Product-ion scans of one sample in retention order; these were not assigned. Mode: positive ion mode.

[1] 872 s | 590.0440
LARGE (over 50%) at m/z 301.0700 323.0758 399.7903 532.0724 299.2689 502.2325 505.2425 417.3256.
MEDIUM (15 to 50%) at m/z 275.1240 379.9445.

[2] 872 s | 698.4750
LARGE (over 50%) at m/z 698.4826.
SMALL (up to 15%) at m/z 532.9788 658.9713 345.1775 359.0796 637.1580 435.3975 567.4140 214.1284 653.4545.

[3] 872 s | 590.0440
LARGE (over 50%) at m/z 135.1260 409.1759 177.0992 563.2662 317.2909 528.7757.
MEDIUM (15 to 50%) at m/z 487.2749 389.2537 563.3877 403.1889.

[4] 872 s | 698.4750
LARGE (over 50%) at m/z 698.4732.
MEDIUM (15 to 50%) at m/z 610.4200 291.2289.
SMALL (up to 15%) at m/z 117.0967 454.4218 541.4053 326.3318 624.9325 156.1049 233.1762.

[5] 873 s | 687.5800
LARGE (over 50%) at m/z 687.5898 181.0524.
MEDIUM (15 to 50%) at m/z 133.0845 333.2783 585.3735 412.2466 621.4154 304.1941 429.3153 674.5301.

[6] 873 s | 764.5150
LARGE (over 50%) at m/z 723.4979 764.5143.
MEDIUM (15 to 50%) at m/z 470.9622 219.1855 496.8343 426.3250 590.3887.
SMALL (up to 15%) at m/z 100.1111 451.3063 493.4365.

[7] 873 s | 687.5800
LARGE (over 50%) at m/z 305.0668 603.5474.
MEDIUM (15 to 50%) at m/z 503.3101 355.0743 206.0192 519.3176 413.4012 687.5886 177.1130 505.3532.

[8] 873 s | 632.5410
LARGE (over 50%) at m/z 632.5366 609.7518 359.0181 197.0792.
MEDIUM (15 to 50%) at m/z 143.0862 596.3380 578.4000 191.0574 601.7932 385.1172.

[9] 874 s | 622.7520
LARGE (over 50%) at m/z 496.3451 117.0979 510.8398 383.8049 431.2655 233.1859.
MEDIUM (15 to 50%) at m/z 505.3279 380.2516 488.3024 489.3003.

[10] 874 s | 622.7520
LARGE (over 50%) at m/z 195.1026 379.9614 586.5640 351.2197 394.7588 582.5594 354.3442 386.0901 532.4827 409.7683.

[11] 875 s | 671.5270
LARGE (over 50%) at m/z 177.1134 387.1596 661.1242.
MEDIUM (15 to 50%) at m/z 359.2210 579.3636 100.0857 377.1772 408.2656 72.0747 667.7244.

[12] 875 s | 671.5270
LARGE (over 50%) at m/z 641.4651.
MEDIUM (15 to 50%) at m/z 417.7676 395.1864 409.7683 459.2807 458.8362 265.1727 653.0388 173.1515 253.0384.

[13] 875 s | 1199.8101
LARGE (over 50%) at m/z 1199.8274.
MEDIUM (15 to 50%) at m/z 939.6292 849.5935 1155.0807 703.4412.
SMALL (up to 15%) at m/z 1184.0568.

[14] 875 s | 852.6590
LARGE (over 50%) at m/z 852.6631 490.8855 812.5745.
MEDIUM (15 to 50%) at m/z 717.0416 474.0065 835.8130 352.2566 807.0142.

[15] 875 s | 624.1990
LARGE (over 50%) at m/z 473.4508 115.0843 147.0819 310.1577 424.3980 115.0776 261.1483 267.0934 404.1039 106.9637.

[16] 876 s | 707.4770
LARGE (over 50%) at m/z 707.4784 663.4631 607.3871.
MEDIUM (15 to 50%) at m/z 394.9841 563.3957 551.3237 117.0922 495.2829 502.3126.
SMALL (up to 15%) at m/z 289.1547.

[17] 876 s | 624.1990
LARGE (over 50%) at m/z 497.3470 229.1723 282.2317 584.4692 193.1275 361.2152 200.1969 456.2546 205.1998 579.3918.

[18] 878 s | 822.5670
LARGE (over 50%) at m/z 822.5588.
MEDIUM (15 to 50%) at m/z 575.4376 520.2965 490.2006 522.3749 654.4338 464.2960 636.4148 737.4952.

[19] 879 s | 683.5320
LARGE (over 50%) at m/z 647.5306 516.9173.
MEDIUM (15 to 50%) at m/z 548.9732 381.3088 355.0833 285.1618 194.1505 434.4702 188.1461 222.0416.

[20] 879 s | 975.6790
LARGE (over 50%) at m/z 975.6732.
SMALL (up to 15%) at m/z 137.1042 936.9349 440.2916 619.4203 916.1428 737.4747.

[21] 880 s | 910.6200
LARGE (over 50%) at m/z 910.6171 848.6898.
MEDIUM (15 to 50%) at m/z 336.2968 834.6934 578.0349.
SMALL (up to 15%) at m/z 865.7111 231.1733 217.1813 301.1263 415.8105.

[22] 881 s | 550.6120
LARGE (over 50%) at m/z 285.3016 390.2620 108.0782 193.1652.
MEDIUM (15 to 50%) at m/z 136.0843 360.2262.

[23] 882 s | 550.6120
LARGE (over 50%) at m/z 354.3318 495.2802 384.2069 511.4665 515.4238 187.1158 97.0969.

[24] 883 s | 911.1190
LARGE (over 50%) at m/z 911.1228.
SMALL (up to 15%) at m/z 291.2196 389.1031 109.0868 217.1937 869.6479 894.5314 883.3229 883.5235 554.4038.

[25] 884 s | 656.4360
LARGE (over 50%) at m/z 341.3188 640.1353 385.1721 344.2333 265.1702 525.3397 175.1245 164.9247 650.8585 380.2447.

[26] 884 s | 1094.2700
LARGE (over 50%) at m/z 559.5228.
MEDIUM (15 to 50%) at m/z 559.5052.
SMALL (up to 15%) at m/z 558.5147 342.9404 902.6267 1076.9706 1070.7461 229.1371.

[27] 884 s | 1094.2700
LARGE (over 50%) at m/z 559.5257.
MEDIUM (15 to 50%) at m/z 559.4998 1094.2626.
SMALL (up to 15%) at m/z 942.8353 777.8580 347.1483 1054.9519 737.0108 915.2874 766.1745.

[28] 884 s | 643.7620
LARGE (over 50%) at m/z 643.7667.
SMALL (up to 15%) at m/z 559.5109 611.0177 355.0685 421.0749 262.1458 459.2873 133.0877 385.1760 587.5239.

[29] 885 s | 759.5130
LARGE (over 50%) at m/z 759.5096 712.4440 730.1429.
MEDIUM (15 to 50%) at m/z 446.1342 429.0872 627.9268 631.6236 746.8696 297.0921 245.0688.

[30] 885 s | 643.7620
LARGE (over 50%) at m/z 643.7574.
MEDIUM (15 to 50%) at m/z 559.5213.
SMALL (up to 15%) at m/z 563.9702 603.3309 459.2669 309.2902 355.1461 597.4042 387.1441 337.1773.

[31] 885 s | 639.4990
LARGE (over 50%) at m/z 599.3843 581.5966 219.2165.
MEDIUM (15 to 50%) at m/z 277.1105 476.1857 593.2968 623.2205 122.0942 350.2790 598.5375.

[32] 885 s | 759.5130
LARGE (over 50%) at m/z 679.4700 372.1049 527.3030 223.0995 421.3271 599.4384.
MEDIUM (15 to 50%) at m/z 371.1143 481.4370 355.0780 223.0642.

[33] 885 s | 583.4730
LARGE (over 50%) at m/z 299.3095 300.3152 538.5312.
MEDIUM (15 to 50%) at m/z 282.2843 283.2845 538.5490 539.5336 255.2519 71.0484 133.0806.

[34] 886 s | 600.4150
LARGE (over 50%) at m/z 559.5194.
MEDIUM (15 to 50%) at m/z 559.5403.
SMALL (up to 15%) at m/z 560.5248 429.7870 581.5126 525.3421 177.1225 351.2240 143.1658 192.9435.

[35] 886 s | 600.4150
LARGE (over 50%) at m/z 559.5198.
MEDIUM (15 to 50%) at m/z 560.5340 133.0954.
SMALL (up to 15%) at m/z 509.3069 447.2994 265.1730 555.4573 499.3463 560.5613 81.0376.

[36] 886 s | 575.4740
LARGE (over 50%) at m/z 531.4630 279.2021 175.1550.
MEDIUM (15 to 50%) at m/z 219.1771 460.3311 568.8690 137.1313 224.1617 367.1720.

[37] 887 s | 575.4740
LARGE (over 50%) at m/z 575.4694 105.0114.
MEDIUM (15 to 50%) at m/z 564.5832 175.1032 386.3335 241.2142 389.7324.

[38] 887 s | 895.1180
LARGE (over 50%) at m/z 895.1210.
SMALL (up to 15%) at m/z 787.5954 799.9883 531.2018 866.5953 836.9921.

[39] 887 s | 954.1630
LARGE (over 50%) at m/z 954.1676.
SMALL (up to 15%) at m/z 486.9896 895.9261 925.9315 138.1373 895.8648 664.6019 881.7438 915.6663 305.1357.

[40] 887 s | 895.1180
LARGE (over 50%) at m/z 895.1081.
SMALL (up to 15%) at m/z 570.3845 221.0813 760.1566 867.2457 464.8941 582.3505 693.4363 437.3521 844.0627.

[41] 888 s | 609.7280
LARGE (over 50%) at m/z 302.2409 524.3284 604.2501 597.9423.
MEDIUM (15 to 50%) at m/z 173.1245 489.1488 581.7088 577.6523 291.2161 297.9838.

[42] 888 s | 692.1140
LARGE (over 50%) at m/z 630.2830 537.2032.
MEDIUM (15 to 50%) at m/z 684.7892 583.8614 421.1809 359.3258 661.3981 560.4807 429.3310 547.3788.

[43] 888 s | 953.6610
LARGE (over 50%) at m/z 953.6539.
MEDIUM (15 to 50%) at m/z 476.1305 692.6155 880.5767.
SMALL (up to 15%) at m/z 894.9592 652.0276 315.7093.

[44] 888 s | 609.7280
LARGE (over 50%) at m/z 569.3914 567.4225 389.2604 592.4811 394.0804 140.1006 454.3114 459.3384 116.0576 549.5936.

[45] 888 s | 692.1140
LARGE (over 50%) at m/z 692.1134 117.0998.
MEDIUM (15 to 50%) at m/z 649.4273 618.3345 464.3123.
SMALL (up to 15%) at m/z 124.9239 613.4760 262.9813 377.2368 319.8985.

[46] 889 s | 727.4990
LARGE (over 50%) at m/z 686.4482 665.5674 609.7350 206.1382 679.4601 686.9653 163.1616 186.1272 179.0680 708.6326.

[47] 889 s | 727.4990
LARGE (over 50%) at m/z 686.5540 621.4307 262.1835 374.3009.
MEDIUM (15 to 50%) at m/z 273.1900 700.7983 93.0705 217.0790 554.4198 115.0789.

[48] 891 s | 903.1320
LARGE (over 50%) at m/z 903.1206.
SMALL (up to 15%) at m/z 831.5499 787.5447 862.9532 698.0138 875.5789 643.2513 732.5974 876.5901 226.9451.

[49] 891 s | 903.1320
LARGE (over 50%) at m/z 903.1279.
SMALL (up to 15%) at m/z 828.2341 858.4803 841.5502 890.5615 889.7729 863.5445 436.2492 692.3279 898.3572.

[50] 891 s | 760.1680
LARGE (over 50%) at m/z 760.1650.
MEDIUM (15 to 50%) at m/z 283.2740 371.1065 401.1469 357.4312 415.0179.
SMALL (up to 15%) at m/z 513.9955 423.0428 432.0968 719.3492.

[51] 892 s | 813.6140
LARGE (over 50%) at m/z 813.6027 355.0766.
MEDIUM (15 to 50%) at m/z 790.7100 739.5489 753.7215 332.8869 416.2878 769.4768 530.4917.

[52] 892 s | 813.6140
LARGE (over 50%) at m/z 813.6190.
MEDIUM (15 to 50%) at m/z 809.8536.
SMALL (up to 15%) at m/z 642.6364 520.8924 769.1734 97.0942 425.3578 427.7834 769.5099.

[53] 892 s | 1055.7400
LARGE (over 50%) at m/z 1055.7253.
MEDIUM (15 to 50%) at m/z 548.2729 281.0484.
SMALL (up to 15%) at m/z 671.4944 883.8417.

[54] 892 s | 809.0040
LARGE (over 50%) at m/z 90.9824 547.9855 617.5300 263.1293 313.3494 527.4966 277.2479 614.3268.

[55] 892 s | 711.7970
LARGE (over 50%) at m/z 675.1286 649.4958 95.0873 299.0984 439.4823 669.9761 585.3887 585.9428 395.3453 666.4704.

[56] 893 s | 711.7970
LARGE (over 50%) at m/z 415.1766 589.3942 692.3138 164.0124 596.8754 601.6349 698.6862 221.0805 307.1463 626.9452.

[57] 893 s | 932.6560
LARGE (over 50%) at m/z 932.6494.
SMALL (up to 15%) at m/z 464.1620 568.6557 638.6643 224.7885 299.1853 723.1097 329.1981 478.9582 628.7508.

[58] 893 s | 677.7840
LARGE (over 50%) at m/z 677.7893.
MEDIUM (15 to 50%) at m/z 297.2105.
SMALL (up to 15%) at m/z 596.9698 462.2905 263.2539 558.3231 440.3583 263.1186 394.4040 560.4965.

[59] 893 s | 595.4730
LARGE (over 50%) at m/z 387.0753 207.0379 471.8043 357.0815 399.1647 256.0720.
MEDIUM (15 to 50%) at m/z 114.0565 281.0532 207.0282 332.0132.

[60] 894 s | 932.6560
LARGE (over 50%) at m/z 932.6441.
SMALL (up to 15%) at m/z 811.9308 655.7542 225.0680 707.4871 243.1414 373.1112 866.0726 910.6259 498.9938.

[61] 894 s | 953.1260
LARGE (over 50%) at m/z 517.3108 840.0270.
MEDIUM (15 to 50%) at m/z 707.8372 886.5162 373.1141 768.9377 918.5876 523.2768 913.9641 429.0822.

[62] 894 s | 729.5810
LARGE (over 50%) at m/z 729.5839.
SMALL (up to 15%) at m/z 173.1239 275.2046 559.2806 711.8169 543.4817 566.5142 299.0833 603.1205 678.9105.

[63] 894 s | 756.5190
LARGE (over 50%) at m/z 756.5102.
MEDIUM (15 to 50%) at m/z 619.4088 477.3274 113.1341 380.2538.
SMALL (up to 15%) at m/z 674.9650 251.0970 116.0793 415.0402 604.3604.

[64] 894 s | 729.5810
LARGE (over 50%) at m/z 729.5810.
SMALL (up to 15%) at m/z 468.4801 315.1528 276.2009 703.9531 117.0871 387.1664 554.9882 703.4611 123.9421.

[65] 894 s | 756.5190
LARGE (over 50%) at m/z 756.5119.
MEDIUM (15 to 50%) at m/z 721.5698 702.4857 596.9692.
SMALL (up to 15%) at m/z 302.2081 742.7633 583.8987 598.2910 687.6187 117.0922.

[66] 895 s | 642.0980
LARGE (over 50%) at m/z 494.0236 259.1288 474.1310 237.1702 517.2800.
MEDIUM (15 to 50%) at m/z 392.3260 602.5637 322.2047 381.0713 291.2156.

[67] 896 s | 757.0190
LARGE (over 50%) at m/z 320.9516 206.0775 437.2765 729.5435 211.1458 309.8253 402.3096 712.5178 737.4877.

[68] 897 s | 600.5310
LARGE (over 50%) at m/z 117.0967 495.8065.
MEDIUM (15 to 50%) at m/z 360.3194 277.9217 560.4965 557.0644.

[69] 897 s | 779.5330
LARGE (over 50%) at m/z 779.5370.
MEDIUM (15 to 50%) at m/z 239.1301.
SMALL (up to 15%) at m/z 324.9479 566.5096 716.9337 315.0348 246.9782 370.0003 372.1075.

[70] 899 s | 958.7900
LARGE (over 50%) at m/z 935.9749.
MEDIUM (15 to 50%) at m/z 658.5239 874.6638 925.9207 897.4133 660.5201.

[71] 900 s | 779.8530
LARGE (over 50%) at m/z 779.8613.
MEDIUM (15 to 50%) at m/z 723.5444.
SMALL (up to 15%) at m/z 215.1376 160.1201 259.2314 613.4293 575.9480 233.0696 593.4305 705.8287.

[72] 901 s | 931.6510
LARGE (over 50%) at m/z 931.6411.
SMALL (up to 15%) at m/z 79.8753 746.4802 776.4863 777.3667 689.1960 509.0137 673.4423 781.9573 582.2371.

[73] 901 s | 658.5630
LARGE (over 50%) at m/z 658.5662.
MEDIUM (15 to 50%) at m/z 133.0912.
SMALL (up to 15%) at m/z 415.2698 177.1063 599.1600 221.1466 618.9612 532.9750 89.0601 209.1148.

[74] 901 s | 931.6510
LARGE (over 50%) at m/z 931.6451.
SMALL (up to 15%) at m/z 664.9669 273.1810.

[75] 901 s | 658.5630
LARGE (over 50%) at m/z 642.1868.
MEDIUM (15 to 50%) at m/z 234.1851 319.0587 117.0867 430.0738 430.2704 522.0969 581.3401 57.0344 523.2219.

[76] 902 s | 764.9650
LARGE (over 50%) at m/z 723.4620 290.2254.
MEDIUM (15 to 50%) at m/z 117.0956 687.1207 525.8287 449.0374 547.9401 591.5150 621.4180 356.9915.

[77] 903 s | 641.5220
LARGE (over 50%) at m/z 330.0675 609.3454 106.9542 552.0319 573.2271 623.4412 457.2413 577.4213 499.4310 562.3663.

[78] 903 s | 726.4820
LARGE (over 50%) at m/z 726.4807.
SMALL (up to 15%) at m/z 685.4330 637.4088 511.3357 687.4430 704.1559 326.9698 120.9672 308.2400 456.1306.

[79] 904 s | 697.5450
LARGE (over 50%) at m/z 697.5352.
MEDIUM (15 to 50%) at m/z 693.2818 447.3025 177.1148 652.3553 370.2181 636.2731 585.2828.

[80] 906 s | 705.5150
LARGE (over 50%) at m/z 705.5234.
SMALL (up to 15%) at m/z 169.0598 564.5200 167.1221 117.0911 383.3012 601.3767 251.1421 64.9822 559.4727.

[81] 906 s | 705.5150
LARGE (over 50%) at m/z 705.5240.
SMALL (up to 15%) at m/z 539.3473 537.4859 493.1139 659.3776 391.4000 631.4530 605.4978 392.0315 606.8836.

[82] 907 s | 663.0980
LARGE (over 50%) at m/z 552.3409 321.2520 607.3990 357.0558 427.4261 156.9951 651.0275 509.8535.
MEDIUM (15 to 50%) at m/z 551.3229 277.1713.

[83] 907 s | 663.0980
LARGE (over 50%) at m/z 306.1776 614.3608 607.3830 551.3251 133.0806 308.9922 248.1436 342.0656 456.7047 658.4358.

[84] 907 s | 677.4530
LARGE (over 50%) at m/z 519.3237 541.4523 350.2693 431.2867 376.8858.
MEDIUM (15 to 50%) at m/z 438.3575 524.2661 641.6697 219.1832 648.1132.

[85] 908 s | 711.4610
LARGE (over 50%) at m/z 524.0654.
MEDIUM (15 to 50%) at m/z 688.5740 676.5252 74.0908 445.3654 343.2858 506.3891 219.1458 399.1919 649.4194.

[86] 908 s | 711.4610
LARGE (over 50%) at m/z 711.4713.
SMALL (up to 15%) at m/z 253.3132 544.2695 693.6579 201.1870 671.4386 676.5403 201.2205 436.3483 676.5190.

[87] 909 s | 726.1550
LARGE (over 50%) at m/z 685.4348 681.5561 726.1449 542.1935 233.0768.
MEDIUM (15 to 50%) at m/z 198.0979 155.1818 585.4632 373.2341 586.5115.

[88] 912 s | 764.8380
LARGE (over 50%) at m/z 764.8384.
MEDIUM (15 to 50%) at m/z 453.8533 177.1165 698.4924 725.5350 469.1046 682.9768 595.9359 648.0931 675.3970.

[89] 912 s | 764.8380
LARGE (over 50%) at m/z 707.5588 704.9812 695.4671 751.3681 455.3855 262.9655 204.1806.
MEDIUM (15 to 50%) at m/z 681.2723 748.6646.

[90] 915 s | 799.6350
LARGE (over 50%) at m/z 799.6296.
SMALL (up to 15%) at m/z 674.4420 403.0705 394.1642 612.4021 797.5999 454.1179 399.2567 517.2706 714.6674.

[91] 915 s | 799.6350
LARGE (over 50%) at m/z 799.6307.
SMALL (up to 15%) at m/z 622.9977 580.7253 497.1687 737.5497 498.2984 703.5125 784.3986 598.3198 604.0888.

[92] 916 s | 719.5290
LARGE (over 50%) at m/z 295.2002 301.1025 484.5372 621.4265 442.3050.
MEDIUM (15 to 50%) at m/z 612.8367 302.0847 521.7659 487.9148.

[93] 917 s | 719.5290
LARGE (over 50%) at m/z 217.0490 636.5447 343.1354 442.3521 606.6640 639.6499 674.3856 584.6802.
MEDIUM (15 to 50%) at m/z 399.2423 588.1886.

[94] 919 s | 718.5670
LARGE (over 50%) at m/z 718.5590.
MEDIUM (15 to 50%) at m/z 691.4678 441.2921.
SMALL (up to 15%) at m/z 593.3043 660.6181 588.6816 419.3380 74.0975 463.3052 510.3269.

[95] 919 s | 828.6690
LARGE (over 50%) at m/z 828.6639.
MEDIUM (15 to 50%) at m/z 801.5956 625.1132.
SMALL (up to 15%) at m/z 617.9407 158.1143 783.1866 610.7094 335.2283.

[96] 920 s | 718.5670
LARGE (over 50%) at m/z 718.5646.
MEDIUM (15 to 50%) at m/z 697.1339.
SMALL (up to 15%) at m/z 383.2003 618.5580 574.4857 437.1690 245.2262 678.8148 575.7231 376.9795.

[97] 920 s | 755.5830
LARGE (over 50%) at m/z 466.7982 74.0958 714.4905 360.9103 425.0630 100.1187 291.2197.
MEDIUM (15 to 50%) at m/z 207.1618 658.9454 74.0932.

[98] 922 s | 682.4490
LARGE (over 50%) at m/z 682.4544.
SMALL (up to 15%) at m/z 341.0179 561.4902 597.2177 600.9434 644.0455 446.0263.

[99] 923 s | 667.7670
LARGE (over 50%) at m/z 290.0305 443.3347 229.1071 283.2661 656.7312.
MEDIUM (15 to 50%) at m/z 92.0587 559.6783 621.4146 220.1161 258.1476.

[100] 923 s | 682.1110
LARGE (over 50%) at m/z 552.8660 367.1735.
MEDIUM (15 to 50%) at m/z 622.4117 677.4335 461.0366 603.5043 668.0156 133.0444.

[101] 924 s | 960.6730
LARGE (over 50%) at m/z 960.6628.
SMALL (up to 15%) at m/z 840.5770 532.1241 612.4059 516.1473 646.0623 655.6161 858.7371 936.7887 500.2581.

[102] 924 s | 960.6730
LARGE (over 50%) at m/z 960.6603.
SMALL (up to 15%) at m/z 627.9199 664.9616 677.5873 683.9106 686.7228 920.8881 625.5662 817.7227 773.7991.

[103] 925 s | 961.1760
LARGE (over 50%) at m/z 961.1617.
SMALL (up to 15%) at m/z 351.2295 851.5013 737.5184 604.9442 696.6779 809.5054 678.9884 691.0334 910.2835.

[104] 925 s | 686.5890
LARGE (over 50%) at m/z 686.5916.
MEDIUM (15 to 50%) at m/z 669.9301.
SMALL (up to 15%) at m/z 447.2829 643.3391 231.0909 275.1250 587.1486 133.9847 239.1433 312.3314.

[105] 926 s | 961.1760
LARGE (over 50%) at m/z 934.6688 585.5179 943.0156 723.9068 713.6256 716.5923.
MEDIUM (15 to 50%) at m/z 542.9134 759.6190 399.2109 757.6783.

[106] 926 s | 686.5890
LARGE (over 50%) at m/z 666.9392 224.0789 592.4612 504.7168 656.3791 292.8508 669.1400 235.1273 487.3261 626.5441.

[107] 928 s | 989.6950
LARGE (over 50%) at m/z 989.6815.
SMALL (up to 15%) at m/z 965.0920 678.9756 786.0575 472.5573 285.9536 551.2833.

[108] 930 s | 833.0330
LARGE (over 50%) at m/z 759.6265 645.5144 795.2599 748.5551 221.1458 235.1875 356.2887 616.0690 355.0705 468.8861.

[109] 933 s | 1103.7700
LARGE (over 50%) at m/z 685.4376.
MEDIUM (15 to 50%) at m/z 686.4384.
SMALL (up to 15%) at m/z 686.4628 685.4939 858.3098 571.9731 839.9229 441.2930 441.3090 687.4673.

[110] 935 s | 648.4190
LARGE (over 50%) at m/z 551.3291.
MEDIUM (15 to 50%) at m/z 608.3978 552.3320 496.2677 607.3934 495.2686.
SMALL (up to 15%) at m/z 378.8770 495.2472 561.3319 552.3555.

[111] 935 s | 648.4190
LARGE (over 50%) at m/z 551.3354.
MEDIUM (15 to 50%) at m/z 607.3906 495.2626 552.3313 608.3694 608.3962.
SMALL (up to 15%) at m/z 607.4133 439.2454 183.2075 496.2842.

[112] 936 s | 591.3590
LARGE (over 50%) at m/z 495.2649 551.3254.
MEDIUM (15 to 50%) at m/z 433.2898.
SMALL (up to 15%) at m/z 509.7693 439.2010 495.1371 253.0460 366.9851 523.4075 555.2100.

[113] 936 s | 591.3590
LARGE (over 50%) at m/z 495.2711.
MEDIUM (15 to 50%) at m/z 439.2013.
SMALL (up to 15%) at m/z 551.3834 591.3539 545.2676 233.0671 543.1790 552.3381 461.3278 496.2686.

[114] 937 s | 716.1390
LARGE (over 50%) at m/z 716.1470 694.1500 537.3560 575.5198.
MEDIUM (15 to 50%) at m/z 396.9474 555.3403 133.0790 575.4839.

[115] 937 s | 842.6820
LARGE (over 50%) at m/z 842.6750.
SMALL (up to 15%) at m/z 585.6262 743.1105 826.9028 708.6309 181.1727 441.3145.

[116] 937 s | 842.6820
LARGE (over 50%) at m/z 842.6783.
SMALL (up to 15%) at m/z 774.5255 806.5705 313.9848 336.9783 388.7415 566.4992 801.4969 742.9085.

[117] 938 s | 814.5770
LARGE (over 50%) at m/z 814.5655.
MEDIUM (15 to 50%) at m/z 795.2468.
SMALL (up to 15%) at m/z 780.8732 751.4951 175.1338 550.2230 620.2177 810.6479 153.1161 455.4085.

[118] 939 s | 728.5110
LARGE (over 50%) at m/z 687.4385 687.4597.
MEDIUM (15 to 50%) at m/z 688.4424.
SMALL (up to 15%) at m/z 701.4789 302.7070 101.0576 686.4614 341.3141 687.6070 245.9940.

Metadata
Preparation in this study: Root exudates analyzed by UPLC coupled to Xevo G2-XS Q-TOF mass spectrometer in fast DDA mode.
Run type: pooled QC
Dataset: CoverCrop RootExudates LCMS/MS DDA
MassIVE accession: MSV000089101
